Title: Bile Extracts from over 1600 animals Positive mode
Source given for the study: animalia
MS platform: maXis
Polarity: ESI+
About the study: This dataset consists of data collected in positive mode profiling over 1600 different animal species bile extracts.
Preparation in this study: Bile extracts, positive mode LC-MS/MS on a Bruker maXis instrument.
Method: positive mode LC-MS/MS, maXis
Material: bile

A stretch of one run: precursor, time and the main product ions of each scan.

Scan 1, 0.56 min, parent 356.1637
124.0510 24
138.0280 23
139.0501 31
150.0287 34
167.0555 26
168.0760 100
179.0528 64
182.0540 88
196.0791 38
208.0820 50
211.0805 36
222.0630 53
240.1042 30
251.0821 47
252.1033 26
280.1123 62
295.1167 25
296.1038 25

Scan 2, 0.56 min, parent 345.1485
138.0294 60
139.0502 54
150.0267 35
168.0779 40
169.0725 22
171.0788 35
179.0556 19
182.0542 74
197.0679 23
198.0773 20
199.0798 73
211.0457 22
211.0795 100
212.0875 19
241.0942 32
243.1036 36
253.0883 34
255.1067 55

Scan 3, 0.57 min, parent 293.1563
114.0686 14
115.0547 13
116.0514 6
118.0910 11
128.0417 8
145.0721 11
157.0749 100
158.0601 6
158.0795 10
174.1529 6
176.1239 6
200.0528 6
200.0747 7
217.0694 7
231.0787 6
245.0748 5
247.1050 5
250.1043 9

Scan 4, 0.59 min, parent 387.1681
138.0282 17
139.0498 24
140.0699 14
150.0305 15
167.0526 19
168.0765 25
179.0564 20
182.0563 46
184.0688 12
199.0795 20
211.0817 100
212.0786 11
222.0616 18
240.1062 20
254.0857 26
283.1079 51
284.1251 14
387.1664 15

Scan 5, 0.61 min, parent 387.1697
138.0295 15
139.0479 17
140.0706 22
150.0305 17
167.0559 19
168.0748 19
179.0568 14
182.0546 40
199.0809 17
211.0809 100
212.0836 8
222.0620 12
240.1111 11
254.0855 21
281.1023 9
283.1110 58
284.1226 12
387.1648 14

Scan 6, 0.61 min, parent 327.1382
139.0479 28
140.0737 20
166.0492 20
167.0539 17
168.0746 100
176.0860 18
179.0524 57
180.0804 14
182.0542 20
196.0703 14
208.0826 16
211.0807 50
222.0792 13
223.0784 38
234.0825 17
266.0795 27
295.1212 13
327.1370 59

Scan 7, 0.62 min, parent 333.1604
140.0712 21
145.0741 35
157.0741 100
158.0703 18
169.0741 27
170.0589 20
176.0830 39
185.0493 18
185.0797 19
198.1057 17
200.0761 51
211.0811 27
212.0836 18
214.0829 19
214.1237 29
224.1041 31
241.1035 25
300.1595 20

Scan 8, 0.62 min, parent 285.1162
138.0718 23
139.0517 21
139.0770 16
151.0725 24
155.0300 13
168.0775 22
182.0514 32
184.0730 12
194.0859 23
197.0659 16
201.0615 10
208.1084 19
210.0876 100
212.1014 14
212.1309 10
224.0638 26
224.0978 11
225.0655 10

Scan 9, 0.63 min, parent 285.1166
138.0699 38
139.0491 53
140.0691 33
151.0748 44
164.0775 21
167.0565 19
168.0798 27
182.0483 38
194.0965 50
197.0578 21
198.0874 22
208.1082 35
210.0873 100
212.0507 19
224.0689 65
224.1066 19
256.1291 20
285.1190 41

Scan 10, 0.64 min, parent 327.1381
96.0467 11
139.0527 10
140.0702 11
167.0582 11
168.0774 100
169.0705 12
179.0526 29
180.0554 12
182.0558 32
211.0807 17
212.0988 14
223.0809 54
234.0912 14
252.1016 10
266.0849 36
266.1200 10
267.1053 9
327.1393 28

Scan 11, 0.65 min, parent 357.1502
139.0511 51
167.0546 34
168.0781 64
179.0551 47
182.0555 100
208.0798 53
211.0825 64
212.0965 29
222.0623 34
223.0811 27
251.0876 51
253.0867 27
255.1060 47
280.1090 54
295.1165 28
296.0991 50
323.1156 30
357.1457 25

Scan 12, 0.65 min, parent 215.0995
111.0541 6
112.0690 6
125.0642 6
131.0185 5
140.0795 7
142.0923 6
142.1356 5
151.0756 100
155.0920 7
156.0601 5
156.1058 7
168.0694 7
169.0372 5
171.0739 6
182.1228 6
184.1024 7
188.0228 6
215.1003 13

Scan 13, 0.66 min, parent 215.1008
98.0650 9
111.0421 7
115.0558 9
122.0500 16
125.0332 7
126.0745 9
138.0949 12
139.0791 8
141.0885 7
151.0760 100
155.0842 9
162.0682 6
167.0633 6
168.1059 8
171.1174 11
179.0696 10
184.0864 9
184.1071 9

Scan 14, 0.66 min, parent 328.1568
139.0505 21
168.0774 100
169.0786 9
176.0785 10
179.0559 33
180.0720 10
182.0546 18
202.1242 9
210.0678 9
211.0785 13
212.0998 11
223.0809 30
224.0862 10
236.1059 11
239.0822 9
266.0891 9
267.1082 17
328.1589 39

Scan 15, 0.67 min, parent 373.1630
114.0691 25
138.0296 25
145.0725 33
157.0751 100
158.0782 18
167.0571 56
168.0766 21
169.0724 59
179.0576 21
196.0749 18
198.0987 35
199.0754 18
200.0831 27
211.0855 44
212.0909 21
229.1019 24
241.1035 21
283.1108 40

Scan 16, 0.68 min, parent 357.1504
139.0514 30
150.0287 35
167.0596 32
168.0764 76
179.0536 62
182.0548 100
196.0838 31
208.0813 50
211.0813 87
222.0604 61
223.0804 32
251.0864 47
253.0937 37
255.1041 41
280.1103 64
296.0935 49
323.1170 30
355.1445 40

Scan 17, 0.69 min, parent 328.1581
139.0508 10
140.0634 6
140.0786 6
148.0643 6
168.0756 100
169.0869 6
179.0587 12
182.0569 6
202.1182 6
211.0845 9
212.1051 12
223.0814 8
234.0910 10
236.1059 7
266.1091 6
267.0984 8
268.1014 8
298.1281 6

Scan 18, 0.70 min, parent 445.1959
114.0702 37
140.0708 63
145.0726 63
157.0723 100
167.0582 30
169.0745 88
182.0550 32
198.0988 58
199.0874 31
200.0795 35
229.1021 53
239.0868 30
241.1021 75
253.1055 34
271.1103 36
272.1086 37
284.1208 29
285.1166 45

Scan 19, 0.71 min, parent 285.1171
138.0649 22
139.0499 64
151.0752 23
165.0663 12
168.0770 49
182.0542 52
183.0760 13
194.1015 15
196.0687 18
208.1069 16
209.0516 12
210.0903 78
212.1236 14
224.0637 100
224.1000 16
225.0711 15
226.0833 12
285.1150 61

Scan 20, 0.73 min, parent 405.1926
114.0691 20
145.0749 37
151.0728 13
157.0748 71
169.0756 41
186.1001 12
198.1003 11
199.0817 12
200.0781 29
212.0816 21
213.0862 25
214.0818 12
215.1011 100
217.1008 10
229.1019 21
241.1057 11
270.1376 12
271.1165 11

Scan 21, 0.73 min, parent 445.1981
126.0690 20
145.0736 54
157.0741 72
169.0742 100
182.0526 19
186.0977 27
199.0829 22
200.0826 32
211.0806 19
212.0796 27
224.0691 17
229.1047 27
241.1049 46
253.1022 20
255.0893 21
271.1169 23
272.1145 24
285.1135 21

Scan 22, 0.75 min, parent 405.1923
114.0675 17
115.0547 9
140.0740 8
145.0724 24
157.0739 48
169.0737 27
188.0804 10
198.0980 12
199.0819 9
200.0750 14
212.0834 9
213.0841 37
214.0858 13
215.1009 100
216.1013 8
229.1014 12
241.1003 10
272.1104 9

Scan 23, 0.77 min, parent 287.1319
138.0650 45
139.0508 59
151.0769 47
163.0757 20
168.0730 92
171.0795 18
182.0550 89
183.0702 26
194.0953 48
208.1030 23
210.0880 100
212.1001 33
224.0649 81
224.1006 24
225.0701 19
226.0776 23
285.1188 35
287.1293 31

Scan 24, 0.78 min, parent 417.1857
126.0663 44
157.0744 85
169.0729 100
182.0494 23
198.0997 38
199.0781 31
200.0752 24
211.0767 43
212.0754 28
224.0789 26
226.1122 27
228.0974 62
229.0861 30
241.1084 65
253.1074 29
283.1174 23
325.1255 27
327.1295 42

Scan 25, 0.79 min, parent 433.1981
114.0693 33
145.0757 75
157.0731 100
168.0752 24
169.0733 62
182.0546 65
188.0756 22
199.0806 25
200.0782 47
211.0829 27
212.0787 39
224.0623 34
229.1054 22
241.1080 32
243.1013 31
284.1034 22
285.1174 55
287.1299 39

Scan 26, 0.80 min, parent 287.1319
138.0699 19
139.0506 72
140.0716 15
151.0751 44
152.0776 14
164.0832 19
167.0405 18
168.0764 94
171.0719 16
182.0551 100
183.0580 20
194.0907 46
210.0834 33
212.1032 37
214.0765 15
224.0684 48
226.0812 52
256.1290 19

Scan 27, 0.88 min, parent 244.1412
108.0153 29
111.0575 18
124.0831 14
126.0252 53
126.0676 24
127.0360 13
128.1091 18
143.0813 14
151.0746 71
154.0911 18
156.1050 13
163.0755 100
179.0924 13
188.0994 13
195.0959 18
197.1225 17
215.0804 15
220.0682 13

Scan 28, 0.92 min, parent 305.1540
126.0679 21
129.0698 21
137.0612 15
157.0569 15
157.0725 19
170.0614 17
175.0600 14
183.0543 42
185.0591 16
192.0550 15
196.0701 16
199.0489 16
210.0681 15
219.0912 15
226.0972 16
284.0447 23
302.0527 100
303.0611 20

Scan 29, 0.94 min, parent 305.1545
129.0681 18
169.0762 17
170.0601 26
183.0529 44
184.0514 16
192.0471 20
199.0437 21
210.0683 20
229.0785 23
230.0703 14
244.0797 15
249.0955 20
266.0392 14
274.0833 15
284.0425 29
285.0606 14
302.0528 100
303.0526 16

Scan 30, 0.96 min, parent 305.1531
115.0556 18
129.0694 22
157.0681 16
159.0780 16
169.0734 27
170.0569 20
175.0557 25
179.0666 18
183.0514 58
199.0473 14
210.0670 29
217.0761 15
249.0927 20
274.0757 15
275.0771 15
284.0466 31
292.0977 15
302.0511 100

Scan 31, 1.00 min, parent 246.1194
126.0221 100
126.0717 16
128.0211 16
151.0727 49
159.0791 15
163.0720 65
175.0580 21
181.0759 19
182.0428 14
188.0442 14
188.0947 16
195.1039 27
197.0541 16
198.0437 14
203.0524 29
214.0719 22
217.0713 43
240.0681 25

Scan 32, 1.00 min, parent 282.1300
126.0705 30
139.0488 22
145.0784 17
149.0716 14
162.0588 16
168.0694 17
169.0668 19
179.0593 14
182.0579 33
188.0502 20
191.0759 15
208.0845 21
208.1078 33
224.0658 100
229.0834 15
240.0752 23
261.0800 18
271.0725 20

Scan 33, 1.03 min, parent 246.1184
111.0461 13
126.0259 100
128.0218 18
151.0748 46
163.0734 75
164.0796 15
175.0596 16
178.0378 12
179.0699 23
195.1014 12
199.0659 14
200.0554 29
203.0509 21
208.0786 23
214.0693 19
217.0666 33
229.0753 20
244.0772 17

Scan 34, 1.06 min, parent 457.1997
114.0668 27
157.0749 55
169.0737 60
198.0959 22
200.0765 27
229.1095 23
241.1050 84
243.0844 21
253.0950 41
282.1340 26
284.1095 41
296.0992 20
302.0519 100
303.0555 33
313.1415 37
325.0760 31
339.0795 23
356.1430 21

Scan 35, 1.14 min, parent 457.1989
126.0204 22
145.0730 19
157.0756 22
169.0751 62
186.1042 19
198.0967 39
200.0774 20
212.0758 27
229.1044 23
239.0901 19
241.1077 90
253.0997 44
282.1367 21
284.1113 62
296.1081 22
302.0521 100
303.0536 41
313.1274 20

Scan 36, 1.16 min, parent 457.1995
114.0676 39
157.0588 21
157.0766 52
169.0734 70
179.0561 20
198.0997 30
199.0872 22
200.0797 21
212.0802 35
229.1043 35
241.1040 100
253.1042 41
271.1136 20
284.1083 59
296.1099 22
302.0536 99
313.1346 37
325.0652 20

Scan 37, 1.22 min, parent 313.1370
115.0581 7
126.0715 10
130.0509 7
148.0640 100
149.0662 15
152.0409 8
157.0794 7
169.0790 10
179.0673 7
180.0901 13
201.0661 6
205.0558 7
211.0910 6
222.0912 11
238.0831 6
258.1045 7
261.0662 8
274.0880 7

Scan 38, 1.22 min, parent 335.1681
114.0684 24
115.0545 65
129.0643 31
145.0693 18
157.0746 100
159.0788 35
169.0723 56
199.0841 29
200.0773 15
227.1237 19
241.0999 19
242.0936 39
255.0890 18
255.1124 31
257.1296 18
315.1361 35
333.1440 16
333.1881 16

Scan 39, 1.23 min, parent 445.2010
114.0704 14
126.0683 13
145.0741 61
157.0734 100
169.0766 32
182.0497 14
186.0990 20
187.0869 13
198.0992 19
200.0817 42
212.0770 26
217.1064 16
228.0964 15
229.1054 32
241.1031 23
271.1166 19
272.1034 23
284.1114 27

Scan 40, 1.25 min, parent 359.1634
126.0691 12
139.0496 18
168.0787 18
169.0694 13
171.0773 19
179.0615 12
182.0559 54
183.0627 15
187.1086 11
211.0810 100
212.0876 21
213.0846 14
224.0639 13
226.0819 17
240.1118 39
253.0880 15
254.0863 29
255.1090 35

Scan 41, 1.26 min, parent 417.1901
114.0711 18
126.0695 36
157.0735 100
169.0748 88
186.1042 17
198.0978 53
199.0839 34
208.0801 18
210.0972 32
212.0785 65
224.0820 22
228.1007 21
241.1029 50
253.1058 26
271.1129 18
282.1219 22
284.1069 31
327.1393 18

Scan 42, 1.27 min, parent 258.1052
124.0763 12
140.0760 16
151.0742 15
153.0434 12
163.0748 100
164.0782 24
166.0659 19
169.0429 17
170.0335 12
173.1308 11
179.0698 12
195.1069 11
197.0556 11
199.0751 13
201.0628 27
205.0568 19
221.0817 11
228.1238 17

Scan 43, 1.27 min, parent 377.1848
114.0695 28
115.0557 21
126.0681 17
157.0737 100
158.0802 15
169.0721 53
170.0567 27
175.1189 11
187.0833 15
199.0782 23
200.0763 22
212.0773 16
213.0600 12
213.0846 16
228.0939 12
241.1055 15
242.0782 11
258.0923 11

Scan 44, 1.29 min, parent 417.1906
114.0688 36
126.0680 45
145.0773 18
157.0751 100
169.0742 99
170.0497 20
198.0961 44
200.0784 37
212.0804 49
214.0820 20
224.0753 23
228.0974 26
229.0966 30
241.1041 40
245.0824 18
253.0996 26
271.1085 17
284.1084 26

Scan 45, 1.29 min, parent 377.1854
115.0555 15
140.0484 10
151.0752 14
157.0732 100
158.0723 13
169.0732 55
170.0568 30
186.0986 13
187.0782 16
188.0707 10
198.1012 10
199.0802 17
200.0413 10
200.1044 14
212.0685 9
213.0847 20
241.1058 14
242.0949 15

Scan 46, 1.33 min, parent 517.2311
145.0771 69
157.0729 78
169.0724 49
198.0964 41
200.0784 50
217.1027 36
229.0782 21
229.1051 71
241.1083 100
255.0904 21
270.1326 25
272.1092 36
283.1119 25
284.1084 41
301.1259 30
313.1375 33
325.1320 26
326.1238 21

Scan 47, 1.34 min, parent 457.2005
114.0692 17
126.0666 19
145.0749 16
157.0755 56
169.0756 45
198.0970 24
212.0804 21
224.0762 22
229.1037 39
241.1023 100
242.1047 15
253.1059 46
270.1360 17
284.1078 42
296.1115 16
301.1344 18
313.1376 45
356.1483 19

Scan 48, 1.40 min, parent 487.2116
114.0705 47
145.0779 37
157.0753 70
169.0725 100
187.0821 42
198.1028 44
199.0846 64
200.0801 61
212.0774 37
229.1042 43
241.1022 87
253.1051 59
271.1126 79
283.1139 60
284.1127 74
313.1313 35
314.1212 46
343.1513 56

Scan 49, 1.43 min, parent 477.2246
114.0699 18
145.0726 40
157.0747 100
158.0822 12
169.0737 47
187.0822 13
198.0979 18
199.0897 18
200.0790 40
212.0801 33
217.1079 13
224.0813 13
229.1080 37
241.1032 28
272.1077 31
284.1092 16
301.1229 14
313.1377 18

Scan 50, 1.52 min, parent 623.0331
125.9933 8
157.0775 11
241.1084 14
289.9450 14
331.9553 16
351.9556 12
393.9683 34
413.9763 25
415.9726 15
455.9885 24
475.9940 23
477.9862 40
478.9912 13
540.0062 98
541.0146 13
558.0155 39
559.0214 8
623.0331 100

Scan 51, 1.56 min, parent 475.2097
145.0743 41
157.0753 100
168.0671 20
169.0736 79
187.0844 24
188.0854 22
198.1016 35
200.0779 37
212.0828 29
217.1037 30
223.0740 24
224.0851 22
229.1043 45
241.1034 51
272.1098 37
284.1071 51
301.1374 26
313.1288 28

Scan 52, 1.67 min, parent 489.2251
114.0686 27
145.0768 48
157.0755 77
169.0746 100
198.0978 58
199.0852 29
200.0763 23
212.0788 49
229.1052 29
241.1010 70
253.1034 34
271.1174 29
272.1056 21
283.1155 30
284.1089 38
296.1045 21
343.1446 23
356.1397 23

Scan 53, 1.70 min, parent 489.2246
114.0661 23
145.0760 42
157.0757 89
169.0740 100
198.1012 29
199.0844 44
200.0773 43
212.0783 38
229.1051 44
241.1030 85
253.0977 21
258.1068 22
271.1172 37
272.1151 25
283.1140 36
284.1054 47
313.1393 36
325.1386 19

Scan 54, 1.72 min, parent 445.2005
114.0701 28
126.0648 17
145.0756 73
157.0729 100
169.0741 73
170.0582 17
186.0995 17
198.0971 24
199.0835 23
200.0807 59
212.0793 43
229.1072 68
241.1059 62
242.0967 18
272.1087 29
284.1105 54
301.1390 20
344.1393 16

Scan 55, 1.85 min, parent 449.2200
114.0700 29
126.0668 16
145.0757 22
157.0733 100
169.0728 61
186.1035 15
187.0828 15
198.1013 27
199.0832 12
200.0796 50
212.0755 47
229.1053 28
241.1048 50
255.0870 15
272.1097 20
284.1138 48
313.1306 18
327.1196 22

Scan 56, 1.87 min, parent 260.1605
111.0594 16
114.0921 19
125.0656 11
126.0699 100
138.0686 22
140.0838 10
143.1178 11
154.0984 60
156.0733 9
157.1001 46
158.1047 14
162.0694 9
163.0773 11
179.0637 11
184.1103 19
202.1194 31
214.1183 22
230.1529 15

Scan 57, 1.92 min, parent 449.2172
114.0697 18
145.0743 19
157.0407 13
157.0735 100
169.0745 64
186.0961 14
187.0900 11
198.0976 17
200.0806 41
212.0786 47
229.1062 32
241.1026 31
242.1098 11
255.0896 15
272.1112 16
284.1128 55
313.1364 25
327.1163 24

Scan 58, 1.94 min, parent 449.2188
114.0684 23
115.0520 8
126.0659 15
145.0759 22
157.0735 100
169.0736 53
186.0980 21
198.0995 19
200.0794 44
212.0767 42
229.1038 39
241.1057 59
242.1030 11
255.0853 17
270.1325 8
284.1124 56
313.1364 19
327.1143 9

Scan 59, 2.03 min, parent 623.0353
229.1044 9
284.1090 7
289.9417 11
291.9428 6
331.9550 11
351.9598 10
393.9723 25
395.9726 6
413.9737 16
415.9737 10
455.9859 25
457.9774 7
475.9932 26
477.9896 37
540.0055 100
541.0129 9
558.0123 33
623.0331 84

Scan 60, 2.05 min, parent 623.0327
157.0743 11
229.1064 8
272.1102 8
289.9480 11
313.1362 9
331.9585 19
351.9608 10
353.9491 10
393.9711 30
413.9736 19
415.9719 14
455.9865 20
475.9944 33
477.9914 43
540.0053 100
540.9995 8
558.0190 36
623.0314 94

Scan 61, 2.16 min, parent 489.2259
114.0697 32
145.0734 48
157.0733 99
169.0751 100
186.1023 28
198.0995 39
199.0811 18
200.0792 40
212.0792 45
229.0999 36
241.1040 76
253.1061 23
270.1337 19
272.1093 18
284.1100 56
313.1370 37
327.1083 19
356.1430 36

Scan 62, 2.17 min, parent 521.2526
145.0739 47
157.0745 100
169.0740 93
186.0998 34
187.0867 24
198.0971 40
199.0861 27
200.0775 51
212.0784 41
229.1046 63
241.1069 77
272.1082 33
282.1345 27
284.1114 61
313.1355 70
325.1385 28
356.1404 42
385.1673 24

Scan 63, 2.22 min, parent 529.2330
114.0695 42
145.0742 42
157.0729 100
169.0762 59
198.1027 46
200.0814 58
212.0809 43
224.0781 40
229.1065 49
241.1025 69
253.1043 84
283.1169 49
284.1090 60
296.1092 48
313.1364 67
356.1446 52
368.1343 41
385.1559 38

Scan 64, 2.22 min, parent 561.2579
145.0717 45
157.0739 72
169.0719 65
198.1006 55
199.0858 39
200.0789 34
212.0791 48
217.1057 39
229.1072 83
241.1053 100
272.1100 41
282.1279 46
284.1108 72
313.1378 82
325.1364 65
326.1312 35
356.1411 59
368.1447 43

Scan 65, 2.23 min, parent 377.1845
115.0512 16
126.0683 22
144.0858 12
147.0859 18
156.0804 20
157.0741 100
163.0775 22
169.0733 84
170.0632 14
193.0868 12
199.0836 33
200.0851 20
202.1194 14
205.1272 12
212.0757 31
215.1073 13
241.1019 35
253.1052 13

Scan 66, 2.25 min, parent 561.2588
145.0742 37
157.0756 99
169.0752 72
198.0987 35
200.0802 35
212.0799 36
229.1074 73
241.1058 100
253.1004 32
270.1330 33
271.1132 33
272.1067 49
284.1123 60
301.1302 36
313.1326 73
314.1255 33
325.1251 35
356.1440 50

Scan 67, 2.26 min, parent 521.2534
145.0745 41
157.0748 100
169.0746 92
186.1008 33
198.1011 25
199.0832 27
200.0802 48
212.0784 40
229.1065 70
241.1044 82
253.1017 23
270.1295 22
272.1077 33
284.1092 58
313.1356 39
325.1329 29
327.1179 18
356.1422 22

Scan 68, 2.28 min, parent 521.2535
114.0677 28
145.0740 41
157.0733 100
169.0727 68
186.0999 21
198.1004 41
200.0802 56
212.0774 32
229.1050 62
241.1044 81
253.1077 21
272.1114 41
284.1100 73
301.1359 26
313.1349 40
325.1366 21
356.1434 39
385.1671 23

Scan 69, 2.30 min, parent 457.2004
114.0694 36
157.0758 100
169.0722 92
184.0771 49
187.0768 19
198.0835 19
198.1032 23
200.0777 28
212.0811 52
224.0848 29
229.1120 21
240.1091 19
241.1048 56
253.1051 36
283.1039 20
284.1087 49
313.1315 29
325.1291 32

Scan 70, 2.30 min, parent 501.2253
114.0694 31
126.0705 52
157.0736 54
169.0750 100
198.1004 24
210.0975 34
212.0760 26
224.0770 34
241.1031 70
253.1057 81
271.1122 35
283.1089 39
284.1098 66
296.1102 82
314.1219 46
325.1337 48
368.1407 48
397.1685 30

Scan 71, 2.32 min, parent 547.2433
145.0725 30
157.0737 100
169.0737 97
198.0986 44
200.0775 33
212.0761 31
217.1029 42
229.1032 74
241.1051 73
253.1045 41
272.1078 50
282.1298 25
284.1170 68
301.1346 40
313.1399 72
325.1324 31
356.1414 52
428.1765 25

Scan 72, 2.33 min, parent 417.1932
114.0695 25
126.0700 39
145.0735 15
156.0780 19
157.0741 92
169.0751 100
170.0582 52
184.0751 29
198.1025 34
199.0829 53
200.0823 26
212.0821 53
229.0828 15
229.1057 16
241.1030 47
242.0919 15
313.1351 16
314.1109 22

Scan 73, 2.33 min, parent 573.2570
157.0763 44
169.0747 79
198.0979 51
200.0809 47
229.0944 41
241.1052 100
270.1361 51
284.1018 42
284.1132 45
296.1109 48
313.1299 68
325.1380 60
368.1375 85
397.1665 94
411.1467 66
440.1722 64
469.2043 45
483.1812 41

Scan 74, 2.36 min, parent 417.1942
114.0672 31
115.0523 23
126.0692 34
145.0730 14
156.0763 21
157.0732 50
169.0731 100
170.0565 28
184.0742 18
199.0870 38
200.0856 19
212.0773 24
217.0973 19
228.1111 18
241.1046 33
284.1118 26
300.0949 15
314.1023 20
